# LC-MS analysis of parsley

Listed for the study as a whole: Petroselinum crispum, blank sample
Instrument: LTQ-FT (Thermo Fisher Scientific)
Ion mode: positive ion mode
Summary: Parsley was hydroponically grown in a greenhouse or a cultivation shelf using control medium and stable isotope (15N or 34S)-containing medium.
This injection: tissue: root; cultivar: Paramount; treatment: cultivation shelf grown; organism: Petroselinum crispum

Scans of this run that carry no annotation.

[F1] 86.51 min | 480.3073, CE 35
**SMALL** 265.2827 287.9373 392.0787 410.2932 418.9791 420.3455 421.4607 436.5030 446.7969 452.2768 463.1625
**MEDIUM** 434.3904
**LARGE** 339.3546 462.2568

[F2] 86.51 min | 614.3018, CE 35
**MEDIUM** 367.2012 403.2803 483.3973 523.1448 544.4894 551.3016 553.4681 555.3705 597.5283
**LARGE** 545.4702 546.5264 579.3480 595.4907 596.5682

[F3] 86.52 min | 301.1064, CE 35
**SMALL** 283.1777
**LARGE** 233.0321 234.0719

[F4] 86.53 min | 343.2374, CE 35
**MEDIUM** 172.0881 186.0697 200.1006 205.2051 228.2097 233.1476 244.1592 245.1786 272.2852 285.2435 325.2524
**LARGE** 243.1833 284.2005 326.3035

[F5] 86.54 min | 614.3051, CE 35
**MEDIUM** 311.1151 419.3124 427.4020 546.3549 555.6382 562.3328 567.6130 581.5600 582.3303 597.2867 598.5710
**LARGE** 545.4603 595.4151 596.4372

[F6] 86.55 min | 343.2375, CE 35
**MEDIUM** 172.0909 186.1443 200.0605 205.0963 228.1487 244.1734 245.1547 272.2444 285.2950 298.2514 325.2473
**LARGE** 243.1582 284.2657 326.3173

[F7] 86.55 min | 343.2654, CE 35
**MEDIUM** 172.0487 186.0763 193.0695 200.1669 205.0592 228.1378 233.1339 244.2000 245.1332 298.2748 326.3658
**LARGE** 243.1405 284.2021 325.3182

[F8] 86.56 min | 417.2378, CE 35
**MEDIUM** 144.0701 265.1382 267.0240 274.2030 288.2893 340.2914 357.3643 371.2829 372.3964 398.3241
**LARGE** 239.0557 389.4385 399.3351 400.3124

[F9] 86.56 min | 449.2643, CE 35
**SMALL** 287.2092
**MEDIUM** 168.0135 288.1464 320.3206 337.3034 349.4034 389.4395 391.1380 413.4865 432.2932
**LARGE** 372.2674 400.1639 417.1541 431.3405

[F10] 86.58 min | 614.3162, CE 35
**MEDIUM** 419.8317 425.8207 491.0015 546.2741 569.5336 570.3669 573.0984 579.3115 585.3240 593.3575 597.5249
**LARGE** 545.1364 595.6456 596.6086

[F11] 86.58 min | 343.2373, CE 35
**MEDIUM** 172.1598 186.0860 200.1345 205.0568 228.2162 233.1194 244.1884 245.1394 272.2655 285.2674 325.3413
**LARGE** 243.1339 284.2318 326.2968

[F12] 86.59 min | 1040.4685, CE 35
**SMALL** 473.2682 635.4523
**MEDIUM** 404.3560 475.3701 619.2355 730.5306 875.6376 911.1038 911.7734 1004.5002
**LARGE** 601.4396 748.4166 893.4197 1022.4941

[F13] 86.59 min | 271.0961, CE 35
**SMALL** 153.0904 225.1219 227.2492 229.1171 235.1942 253.1508
**LARGE** 203.0116

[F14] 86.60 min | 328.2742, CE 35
**SMALL** 97.0052 111.0908 129.0348 143.0965 213.1624 214.2144 227.1892 228.2442 282.2918 292.2580 299.2073
**MEDIUM** 249.2132
**LARGE** 309.2985 310.2715

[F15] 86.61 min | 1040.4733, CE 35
**SMALL** 377.3079 730.6954
**MEDIUM** 404.3344 475.2670 619.4181 673.0349 685.5146 875.4906 911.4297 1021.3813
**LARGE** 601.4030 748.4309 893.4801 1022.5088

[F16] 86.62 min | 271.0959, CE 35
**SMALL** 235.1627 253.1464
**LARGE** 203.0324

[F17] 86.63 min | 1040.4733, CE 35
**MEDIUM** 404.3047 602.5369 619.3723 730.5411 749.4324 875.4043 894.5787 911.4438 978.5676 1023.6377
**LARGE** 601.4012 748.3289 893.4469 1022.5659

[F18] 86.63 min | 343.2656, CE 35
**MEDIUM** 171.9583 186.1764 200.1217 205.1716 219.1748 228.0083 244.1877 245.1239 272.1642 308.3549 326.2883
**LARGE** 243.1221 284.2335 325.2952

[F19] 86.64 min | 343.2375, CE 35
**MEDIUM** 172.0244 186.0788 200.1818 205.1224 228.1283 233.1567 244.1955 245.1281 272.2592 308.2317 326.3148
**LARGE** 243.1228 284.2039 325.3543

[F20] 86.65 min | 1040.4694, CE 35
**SMALL** 377.1941 651.3745 1004.4731
**MEDIUM** 404.3846 475.2537 619.2938 730.4893 875.5100 911.3046 1021.8054
**LARGE** 601.3779 748.3644 893.4490 1022.5349

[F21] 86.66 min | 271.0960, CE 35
**SMALL** 253.2093
**LARGE** 203.0437

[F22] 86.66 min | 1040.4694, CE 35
**MEDIUM** 404.1781 475.3240 602.3824 619.3475 730.4506 749.4443 875.4771 894.6299 911.3961 1023.5508
**LARGE** 601.3119 748.3710 893.4987 1022.5446

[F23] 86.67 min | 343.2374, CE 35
**SMALL** 308.3162
**MEDIUM** 172.1444 186.0369 200.0646 205.1118 219.0847 228.1723 244.1062 245.2554 298.2999 325.3516 326.3100
**LARGE** 243.1526 284.2311

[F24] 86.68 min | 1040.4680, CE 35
**MEDIUM** 404.2930 475.3529 602.4468 619.3142 730.4359 749.4210 875.4507 894.6733 911.3522 1023.6763
**LARGE** 601.3540 748.3876 893.4591 1022.5593

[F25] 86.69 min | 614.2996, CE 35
**MEDIUM** 382.2022 396.2474 425.2767 442.2277 465.6829 481.2757 483.3566 544.6592 581.8266 597.4882
**LARGE** 545.4524 567.5995 595.5455 596.4477

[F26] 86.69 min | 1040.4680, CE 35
**MEDIUM** 601.3328 603.4118 620.2797 731.4238 748.3981 876.4965 893.9325 895.4858 912.4406 1024.6752
**LARGE** 602.3324 749.3562 894.5996 1023.5209

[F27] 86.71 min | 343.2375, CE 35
**SMALL** 298.3114
**MEDIUM** 172.1355 186.1767 200.2409 205.1550 228.1935 244.0740 245.1512 272.2577 308.3195 325.3244 326.3347
**LARGE** 243.1429 284.2148

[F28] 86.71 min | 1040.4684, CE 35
**MEDIUM** 404.2348 601.4025 620.3958 731.4482 748.3982 876.5391 893.8589 912.5110 1022.9749 1024.6985
**LARGE** 602.3894 749.3428 894.5374 1023.5955

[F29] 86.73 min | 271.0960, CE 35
**SMALL** 250.9385 254.2673
**LARGE** 203.0086 204.0015

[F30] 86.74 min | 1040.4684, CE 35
**MEDIUM** 404.2472 601.3557 619.5195 620.3718 731.4852 748.6497 749.4468 876.4657 893.7119 912.4614 1024.5203
**LARGE** 602.3860 894.5215 1023.5354

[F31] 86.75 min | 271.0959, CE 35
**SMALL** 251.0833
**LARGE** 203.0940 204.0221

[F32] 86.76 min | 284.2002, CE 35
**SMALL** 168.1284 184.1178 199.1482 242.2148 254.2759 267.1975
**MEDIUM** 130.0035 158.0877 186.1454 200.1223 266.2733
**LARGE** 156.1193 157.0476 256.3134

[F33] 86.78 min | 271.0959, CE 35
**SMALL** 251.1249 254.1909
**LARGE** 203.0121 203.9815

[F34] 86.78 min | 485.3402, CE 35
**MEDIUM** 319.0663 331.3397 341.2486 345.2992 357.2940 369.2409 386.4050 401.3886 429.4036
**LARGE** 343.2940 359.3427 387.4196 457.4318 467.4285

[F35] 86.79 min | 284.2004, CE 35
**SMALL** 168.1181 172.1081 185.0674 199.0940 242.1922 267.1329
**MEDIUM** 129.9686 158.1192 186.1382 200.1649 266.2283
**LARGE** 156.1054 157.0211 256.2399

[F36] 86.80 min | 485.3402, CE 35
**MEDIUM** 257.0898 259.1873 331.2967 357.3770 369.4193 373.3002 386.3952 401.4424 429.4904
**LARGE** 343.2983 359.4117 387.4201 457.4604 467.4624

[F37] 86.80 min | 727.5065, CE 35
**MEDIUM** 457.2928 583.5123 585.6679 600.5777 601.5012 671.1672 671.8019 681.7706 691.7410 699.0267 708.9509
**LARGE** 599.5598 699.8206 709.7789

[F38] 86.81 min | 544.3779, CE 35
**SMALL** 415.6610 417.4162 434.4764 445.3604 502.6901 508.3562 527.4133
**MEDIUM** 416.3782 430.4348 485.5237 498.5239 503.4384 516.5384
**LARGE** 526.4577

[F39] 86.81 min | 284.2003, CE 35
**SMALL** 158.1080 168.0652 172.1152 199.0603 242.2520 254.2076 266.2444 267.2211
**MEDIUM** 130.1219 156.0166 186.1309 200.1521
**LARGE** 157.0705 256.2366

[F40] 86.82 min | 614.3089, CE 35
**MEDIUM** 275.2913 344.0093 479.3444 485.7402 486.4976 545.7203 567.3784 568.4322 578.7612 586.4033 597.2388
**LARGE** 478.3914 595.4047 596.3936

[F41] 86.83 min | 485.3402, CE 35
**MEDIUM** 259.2644 331.3700 341.3428 357.2752 369.3831 373.3389 386.2618 401.3513 429.4745
**LARGE** 343.3641 359.3193 387.3355 457.4921 467.4463

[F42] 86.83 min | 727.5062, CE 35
**MEDIUM** 517.4744 555.3875 573.6027 581.5719 585.5370 601.5773 629.5512 643.5105 681.7454 699.1758
**LARGE** 599.4995 671.6457 699.8275 709.6334

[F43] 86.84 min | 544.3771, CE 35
**SMALL** 402.3878 417.4444 430.4613 445.4285 446.4711 485.4963
**MEDIUM** 398.3972 416.3575 434.5010 444.4121 498.4888 516.5361 525.5344
**LARGE** 526.5117

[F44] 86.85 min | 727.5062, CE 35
**MEDIUM** 573.5759 583.6275 585.5377 600.5624 601.5396 629.5685 672.6223 681.6812 700.6616
**LARGE** 599.5377 671.6587 699.6743 709.6198 710.5842

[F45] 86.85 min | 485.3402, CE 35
**MEDIUM** 217.1761 341.2818 344.2807 357.2871 373.2773 386.3961 401.2991 458.4744
**LARGE** 343.3519 359.3714 387.4168 457.4998 467.4669 468.4448

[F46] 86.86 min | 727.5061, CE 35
**MEDIUM** 557.7072 571.5464 573.4650 583.5604 585.5117 601.6212 615.6617 628.4465 629.5840 681.7138
**LARGE** 599.4901 671.5411 699.6373 709.5565

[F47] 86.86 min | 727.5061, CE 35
**MEDIUM** 573.5303 583.5895 585.5977 600.5812 601.6345 629.5919 671.1190 671.7233 681.6307 700.6812
**LARGE** 599.5705 699.7287 709.6544 710.6598

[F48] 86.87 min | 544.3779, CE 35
**SMALL** 402.4149 417.4037 418.5151 444.4009 446.4312 459.4435 515.5055
**MEDIUM** 416.3667 430.4416 445.4056 498.5067 516.5305 525.8436
**LARGE** 526.5228

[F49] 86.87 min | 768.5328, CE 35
**MEDIUM** 542.4966 584.5648 612.5256 626.6738 641.4715 642.5655 652.8224 654.6241 738.6829 740.0552
**LARGE** 640.5734 712.6738 740.7277 750.7306

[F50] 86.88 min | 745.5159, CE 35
**MEDIUM** 567.5574 589.6584 646.3224
**LARGE** 449.4020 450.3661 599.6270 601.6141 603.4763 617.6924 689.7876 709.6065 717.6906 727.2034 727.8553

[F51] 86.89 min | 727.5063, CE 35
**MEDIUM** 571.5328 573.5386 581.4651 583.5463 585.5610 600.5048 601.5665 672.6637 681.6312
**LARGE** 599.4924 671.6083 699.6526 709.6280 710.6258

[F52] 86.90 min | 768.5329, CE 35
**MEDIUM** 612.6564 624.6721 626.6152 641.5555 654.5388 669.6493 670.6499 722.8419 740.1713
**LARGE** 640.5296 642.6745 712.6335 740.8075 750.6821

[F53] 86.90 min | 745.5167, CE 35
**MEDIUM** 363.2667 450.3040 573.5803 589.8029 599.5839 603.4147 619.1297 671.3489 689.7825 701.6124 709.7418 717.6052
**LARGE** 617.6611 727.6039

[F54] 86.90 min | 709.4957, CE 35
**MEDIUM** 553.5141 555.4827 567.5232 569.5471 582.5064 625.6402
**LARGE** 581.4440 583.5430 597.5560 610.4804 611.5662 653.6144 681.6497 691.6075

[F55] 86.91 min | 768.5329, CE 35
**MEDIUM** 614.5814 626.5777 642.6180 709.6424 713.7131 726.8044 727.7070 741.8217
**LARGE** 640.6098 641.5720 712.7108 740.7278 750.6942 751.6258

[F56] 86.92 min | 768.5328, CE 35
**MEDIUM** 586.6696 612.5753 614.5853 626.5732 642.5967 669.6441 670.6312 709.7003 722.7841 726.6420
**LARGE** 640.5773 712.6844 740.6340 750.6562

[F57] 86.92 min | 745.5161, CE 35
**MEDIUM** 431.4041 583.5881 585.7104 599.7010 601.6164 617.4679 619.8121 646.5192 689.6309 699.7040 709.6456 717.6693 726.9462
**LARGE** 727.6546

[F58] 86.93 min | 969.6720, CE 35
**SMALL** 683.4800 829.7543
**MEDIUM** 785.7549 815.8173 823.6981 825.8453 827.7332 843.7468 923.7321 933.8134
**LARGE** 841.6328 913.7112 941.7403 951.7585

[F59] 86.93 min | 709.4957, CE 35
**MEDIUM** 483.3336 569.5110 582.5009 625.5671
**LARGE** 555.5524 567.4930 581.5121 583.5816 597.5231 610.6999 611.5791 653.5955 681.5883 691.7657

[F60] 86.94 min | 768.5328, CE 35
**MEDIUM** 614.5670 642.6051 709.7220 726.6572 727.6447 740.1508 740.8027 741.7766
**LARGE** 640.5534 641.5453 712.6392 713.6289 750.6654 751.7154
